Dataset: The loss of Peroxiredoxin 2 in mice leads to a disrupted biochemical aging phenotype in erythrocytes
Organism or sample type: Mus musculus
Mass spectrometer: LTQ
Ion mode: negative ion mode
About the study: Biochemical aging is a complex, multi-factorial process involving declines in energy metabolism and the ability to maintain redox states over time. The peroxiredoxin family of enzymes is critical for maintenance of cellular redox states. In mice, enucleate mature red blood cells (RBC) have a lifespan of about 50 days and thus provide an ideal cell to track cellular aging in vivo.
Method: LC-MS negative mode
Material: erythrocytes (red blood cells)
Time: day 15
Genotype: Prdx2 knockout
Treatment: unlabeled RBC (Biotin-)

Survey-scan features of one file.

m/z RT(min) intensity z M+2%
674.3 5.21 1.5e3 - -
644.4 5.21 1.5e3 - -
527.5 5.21 1.3e3 - -
811.0 5.21 1.2e3 - -
731.3 5.21 1.0e3 - -
105.8 5.22 1.0e4 - -
770.3 5.22 9.5e3 1 -
857.5 5.22 6.8e3 - -
424.6 5.22 6.5e3 - -
393.3 5.22 5.5e3 - -
220.3 5.22 4.8e3 - -
833.5 5.22 4.5e3 - -
120.2 5.22 4.0e3 - -
624.2 5.22 2.9e3 - -
888.2 5.22 1.9e3 - -
517.4 5.22 1.8e3 - -
399.1 5.22 4.5e3 - -
863.1 5.22 4.1e3 - -
401.3 5.22 4.1e3 - -
386.4 5.22 3.9e3 - -
809.1 5.22 3.7e3 - -
373.6 5.22 3.3e3 - -
565.5 5.22 2.8e3 - -
462.2 5.22 2.8e3 - -
580.5 5.22 2.7e3 - -
661.2 5.22 2.4e3 - -
579.6 5.22 2.2e3 - -
717.4 5.22 2.0e3 - -
699.6 5.22 1.5e3 - -
479.1 5.23 1.0e4 - -
235.3 5.23 7.8e3 - -
425.3 5.23 6.3e3 - -
659.4 5.23 3.4e3 - -
658.2 5.23 3.4e3 - -
652.1 5.23 3.3e3 - -
361.5 5.23 2.8e3 - -
754.3 5.23 2.4e3 - -
491.2 5.23 1.7e3 - -
927.6 5.23 1.3e3 - -
570.1 5.24 8.9e3 - -
314.4 5.24 8.7e3 - -
510.3 5.24 7.5e3 1 -
630.2 5.24 5.1e3 - -
526.2 5.24 4.7e3 - -
508.9 5.24 4.4e3 - -
654.1 5.24 4.3e3 - -
655.3 5.24 3.4e3 - -
883.9 5.24 2.6e3 - -
433.6 5.24 2.6e3 - -
140.4 5.24 2.4e3 - -
100.3 5.24 2.2e3 - -
470.6 5.24 2.1e3 - -
556.1 5.24 2.1e3 - -
716.4 5.24 2.1e3 - -
752.3 5.24 1.9e3 - -
496.2 5.24 1.8e3 - -
513.2 5.24 1.7e3 - -
454.3 5.25 1.2e4 - -
333.4 5.25 1.2e4 - -
262.1 5.25 1.1e4 - -
827.2 5.25 1.0e4 1 -
289.1 5.25 9.2e3 - -
442.2 5.25 7.7e3 - -
282.4 5.25 6.1e3 - -
515.4 5.25 5.4e3 - -
486.4 5.25 5.2e3 - -
177.1 5.25 4.3e3 - -
372.2 5.25 3.6e3 - -
160.3 5.25 3.3e3 - -
650.1 5.25 3.1e3 - -
472.3 5.25 3.0e3 - -
796.4 5.25 2.2e3 - -
662.2 5.25 2.2e3 - -
626.2 5.25 1.9e3 - -
529.4 5.25 1.8e3 - -
760.3 5.25 1.0e4 1 -
762.3 5.25 5.8e3 - -
441.0 5.25 5.6e3 - -
530.3 5.25 4.0e3 - -
887.2 5.25 3.4e3 - -
869.2 5.25 3.4e3 - -
485.3 5.25 3.2e3 - -
621.8 5.25 2.5e3 - -
889.2 5.25 2.2e3 - -
142.4 5.25 2.1e3 - -
715.4 5.25 2.0e3 - -
876.2 5.25 1.9e3 - -
484.4 5.25 1.8e3 - -
243.2 5.26 1.0e4 - -
417.2 5.26 8.5e3 - -
794.1 5.26 8.1e3 - -
453.3 5.26 6.5e3 - -
418.3 5.26 5.9e3 - -
415.3 5.26 5.1e3 - -
375.2 5.26 4.8e3 - -
371.5 5.26 4.7e3 - -
482.3 5.26 2.7e3 - -
352.4 5.26 2.3e3 - -
420.6 5.26 2.0e3 - -
431.6 5.26 2.0e3 - -
690.6 5.26 1.9e3 - -
744.3 5.27 1.2e4 - -
249.3 5.27 9.9e3 - -
730.4 5.27 6.8e3 - -
411.3 5.27 5.1e3 - -
174.1 5.27 4.4e3 - -
764.3 5.27 4.3e3 - -
128.2 5.27 4.1e3 - -
871.2 5.27 2.8e3 - -
423.3 5.27 2.3e3 - -
718.6 5.27 1.8e3 - -
428.2 5.27 1.5e3 - -
396.4 5.28 7.9e3 - -
491.9 5.28 3.2e3 - -
821.6 5.28 1.2e4 - -
581.9 5.28 8.3e3 - -
376.0 5.28 7.5e3 - -
526.5 5.28 7.5e3 - -
817.7 5.28 7.1e3 - -
270.3 5.28 6.0e3 - -
454.9 5.28 5.6e3 - -
228.3 5.28 5.5e3 - -
583.7 5.28 5.5e3 - -
357.9 5.28 5.4e3 - -
237.3 5.28 5.1e3 - -
521.1 5.28 4.2e3 - -
514.1 5.28 3.9e3 - -
824.4 5.28 3.8e3 - -
419.7 5.29 1.3e4 - -
872.2 5.29 1.3e4 - -
275.5 5.29 1.2e4 - -
527.4 5.29 1.2e4 - -
842.2 5.29 1.1e4 - -
304.4 5.29 9.9e3 - -
930.9 5.29 8.9e3 - -
114.2 5.29 8.0e3 - -
234.1 5.29 7.7e3 - -
497.1 5.29 7.7e3 - -
130.2 5.29 7.5e3 - -
830.4 5.29 7.4e3 - -
929.8 5.29 7.1e3 - -
636.1 5.29 6.7e3 - -
221.1 5.29 6.7e3 - -
323.4 5.29 6.4e3 - -
838.1 5.29 5.8e3 - -
724.3 5.29 5.8e3 - -
561.3 5.29 5.5e3 - -
170.2 5.29 5.5e3 - -
202.3 5.29 5.2e3 - -
510.9 5.29 4.7e3 - -
154.3 5.29 4.4e3 - -
928.2 5.29 4.2e3 - -
728.6 5.29 3.9e3 - -
119.0 5.30 1.3e4 - -
848.3 5.30 1.3e4 1 -
492.7 5.30 1.2e4 - -
481.1 5.30 1.2e4 - -
473.3 5.30 1.1e4 - -
357.0 5.30 1.1e4 - -
763.3 5.30 1.1e4 - -
808.0 5.30 1.1e4 - -
363.5 5.30 1.0e4 - -
822.3 5.30 1.0e4 1 -
870.1 5.30 1.0e4 1 -
226.4 5.30 9.6e3 - -
388.9 5.30 9.6e3 - -
531.2 5.30 8.9e3 - -
826.2 5.30 8.7e3 - -
392.2 5.30 8.7e3 - -
435.0 5.30 8.5e3 - -
188.3 5.30 8.5e3 - -
881.0 5.30 8.2e3 - -
686.1 5.30 7.8e3 - -
597.3 5.30 7.2e3 - -
490.7 5.30 6.9e3 - -
746.3 5.30 6.8e3 - -
132.2 5.30 6.4e3 - -
622.2 5.30 6.2e3 - -
437.4 5.30 5.9e3 - -
463.5 5.30 5.8e3 - -
441.9 5.30 4.1e3 - -
563.7 5.30 3.5e3 - -
539.3 5.30 3.1e3 - -
603.6 5.30 2.7e3 - -
340.6 5.30 1.3e4 - -
134.3 5.30 1.2e4 - -
393.1 5.30 1.2e4 1 -
334.5 5.30 7.6e3 - -
501.2 5.30 7.2e3 - -
888.2 5.30 7.0e3 - -
647.3 5.30 6.4e3 - -
634.3 5.30 6.1e3 - -
349.3 5.30 5.5e3 - -
552.9 5.30 5.2e3 - -
536.7 5.30 5.1e3 - -
156.2 5.30 4.8e3 - -
804.2 5.30 4.3e3 - -
592.8 5.30 3.1e3 - -
681.6 5.30 2.8e3 - -
573.1 5.30 2.2e3 - -
461.3 5.31 1.0e4 - -
203.2 5.31 5.4e3 - -
788.5 5.31 3.6e3 - -
309.3 5.32 1.3e4 - -
460.8 5.32 9.1e3 - -
873.8 5.32 7.1e3 - -
464.3 5.32 3.6e3 - -
233.1 5.32 1.3e4 - -
383.0 5.32 1.1e4 - -
502.0 5.32 1.0e4 1 -
364.0 5.32 1.0e4 - -
411.8 5.32 9.7e3 - -
339.8 5.32 9.0e3 - -
762.4 5.32 5.4e3 - -
643.0 5.32 4.4e3 - -
478.2 5.32 4.2e3 - -
210.2 5.32 3.4e3 - -
755.5 5.32 3.3e3 - -
489.1 5.33 9.9e3 - -
488.0 5.33 9.2e3 - -
242.4 5.33 7.1e3 - -
754.3 5.33 2.8e3 - -
235.1 5.33 2.6e3 - -
423.4 5.34 1.3e4 - -
837.0 5.34 7.3e3 - -
263.2 5.34 4.5e3 - -
795.2 5.34 4.1e3 - -
487.0 5.34 3.3e3 - -
350.3 5.34 3.2e3 - -
422.2 5.34 1.1e4 - -
368.8 5.34 1.0e4 - -
427.4 5.34 9.9e3 - -
194.8 5.34 9.5e3 - -
407.3 5.34 9.3e3 - -
598.9 5.34 8.5e3 - -
182.2 5.34 8.3e3 - -
902.3 5.34 8.1e3 - -
466.4 5.34 7.8e3 - -
869.1 5.34 7.3e3 - -
559.4 5.34 7.3e3 - -
807.4 5.34 5.7e3 - -
624.4 5.34 5.4e3 - -
722.6 5.34 5.2e3 - -
620.6 5.34 4.9e3 - -
528.6 5.34 2.8e3 - -
469.3 5.35 1.3e4 1 -
793.5 5.35 1.2e4 - -
700.5 5.35 1.2e4 - -
513.2 5.35 1.1e4 - -
492.6 5.35 1.1e4 - -
531.8 5.35 1.1e4 - -
459.3 5.35 1.1e4 - -
868.5 5.35 9.7e3 - -
494.3 5.35 8.8e3 - -
120.1 5.35 8.3e3 - -
606.1 5.35 7.2e3 - -
181.2 5.35 6.8e3 - -
217.1 5.35 6.5e3 - -
348.4 5.35 6.3e3 - -
548.6 5.35 5.9e3 - -
762.9 5.35 5.9e3 - -
296.4 5.35 5.6e3 - -
622.5 5.35 5.5e3 - -
610.3 5.35 4.6e3 - -
594.0 5.35 4.0e3 - -
442.9 5.35 3.9e3 - -
601.1 5.35 3.8e3 - -
515.3 5.35 3.2e3 - -
851.6 5.35 3.0e3 - -
491.2 5.35 2.4e3 - -
351.3 5.36 1.2e4 - -
355.3 5.36 1.2e4 - -
886.9 5.36 1.1e4 - -
504.5 5.36 8.3e3 - -
883.2 5.36 7.4e3 1 -
360.8 5.36 6.9e3 - -
828.3 5.36 6.8e3 - -
416.1 5.36 6.4e3 - -
955.2 5.36 6.3e3 - -
436.6 5.36 5.8e3 - -
804.4 5.36 5.4e3 - -
586.2 5.36 5.2e3 - -
694.4 5.36 4.9e3 - -
247.4 5.36 4.8e3 - -
418.7 5.36 4.1e3 - -
374.3 5.36 3.6e3 - -
248.3 5.36 1.2e4 - -
497.4 5.36 8.3e3 - -
839.8 5.36 7.4e3 - -
685.4 5.36 4.7e3 - -
290.4 5.36 3.7e3 - -
786.4 5.36 2.3e3 - -
821.9 5.37 1.2e4 - -
353.9 5.37 1.0e4 - -
653.6 5.37 4.8e3 - -
888.8 5.37 3.6e3 - -
218.2 5.37 3.4e3 - -
659.3 5.37 3.2e3 - -
665.5 5.37 3.0e3 - -
673.8 5.38 4.4e3 - -
623.4 5.38 3.5e3 - -
126.2 5.38 2.7e3 - -
926.4 5.38 1.6e3 - -
323.4 5.38 8.1e3 - -
621.7 5.38 6.4e3 - -
532.5 5.38 4.8e3 - -
139.2 5.38 4.8e3 - -
438.4 5.38 4.7e3 - -
877.7 5.38 3.4e3 - -
437.4 5.39 8.2e3 - -
840.6 5.39 6.7e3 - -
566.5 5.39 6.5e3 - -
310.6 5.39 5.1e3 - -
675.3 5.39 4.6e3 - -
894.4 5.39 2.8e3 - -
698.5 5.39 2.8e3 - -
541.6 5.39 2.2e3 - -
406.2 5.39 1.2e4 - -
402.8 5.39 9.5e3 - -
453.3 5.39 7.7e3 - -
555.4 5.39 7.6e3 1 -
391.3 5.39 3.9e3 - -
670.0 5.39 3.8e3 - -
419.5 5.39 3.2e3 - -
712.6 5.39 2.6e3 - -
398.6 5.40 1.1e4 - -
595.4 5.40 9.2e3 1 -
107.9 5.40 7.7e3 - -
881.0 5.40 6.8e3 - -
414.5 5.40 5.3e3 - -
479.5 5.40 4.5e3 - -
871.2 5.40 4.3e3 - -
777.0 5.40 4.2e3 - -
904.3 5.40 3.0e3 - -
738.7 5.40 2.6e3 - -
429.1 5.41 1.3e4 - -
531.2 5.41 8.6e3 - -
867.2 5.41 5.9e3 - -
588.5 5.41 4.8e3 - -
431.3 5.41 4.3e3 - -
374.8 5.41 4.1e3 - -
618.3 5.41 2.6e3 - -
517.6 5.41 1.0e4 - -
843.3 5.41 1.0e4 - -
822.3 5.41 1.0e4 1 -
368.1 5.41 8.4e3 - -
365.5 5.41 8.0e3 - -
342.7 5.41 7.9e3 - -
521.3 5.41 7.2e3 - -
128.2 5.41 3.2e3 - -
624.1 5.41 3.1e3 - -
276.2 5.41 2.6e3 - -
235.2 5.42 1.1e4 - -
513.4 5.42 1.0e4 1 -
516.7 5.42 9.4e3 - -
663.9 5.42 5.8e3 - -
652.8 5.42 5.8e3 - -
888.1 5.42 4.9e3 - -
680.7 5.42 4.5e3 - -
370.6 5.42 4.5e3 - -
839.6 5.42 4.4e3 - -
622.5 5.42 3.9e3 - -
695.2 5.42 3.6e3 - -
535.2 5.42 3.4e3 - -
454.4 5.42 3.1e3 - -
871.6 5.42 3.1e3 - -
170.2 5.42 2.9e3 - -
167.1 5.43 1.2e4 - -
570.2 5.43 1.2e4 - -
499.1 5.43 9.8e3 - -
542.1 5.43 7.7e3 - -
475.4 5.43 7.7e3 - -
412.7 5.43 5.0e3 - -
809.0 5.43 4.9e3 - -
594.9 5.43 4.8e3 - -
705.5 5.43 3.8e3 - -
577.3 5.43 3.2e3 - -
696.3 5.43 3.1e3 - -
533.4 5.43 2.9e3 - -
348.5 5.43 1.3e4 - -
606.7 5.43 1.2e4 - -
415.3 5.43 9.1e3 - -
349.4 5.43 8.5e3 - -
400.1 5.43 7.9e3 - -
826.5 5.43 6.0e3 - -
557.4 5.43 5.9e3 - -
168.1 5.43 5.7e3 - -
141.1 5.43 5.5e3 - -
704.0 5.43 4.5e3 - -
236.2 5.43 4.0e3 - -
647.7 5.43 3.9e3 - -
772.7 5.43 3.2e3 - -
192.2 5.43 3.0e3 - -
457.3 5.44 9.8e3 - -
830.9 5.44 9.3e3 - -
399.3 5.44 7.0e3 - -
855.8 5.44 5.6e3 - -
863.2 5.44 4.8e3 1 -
322.5 5.44 4.5e3 - -
778.0 5.44 4.5e3 - -
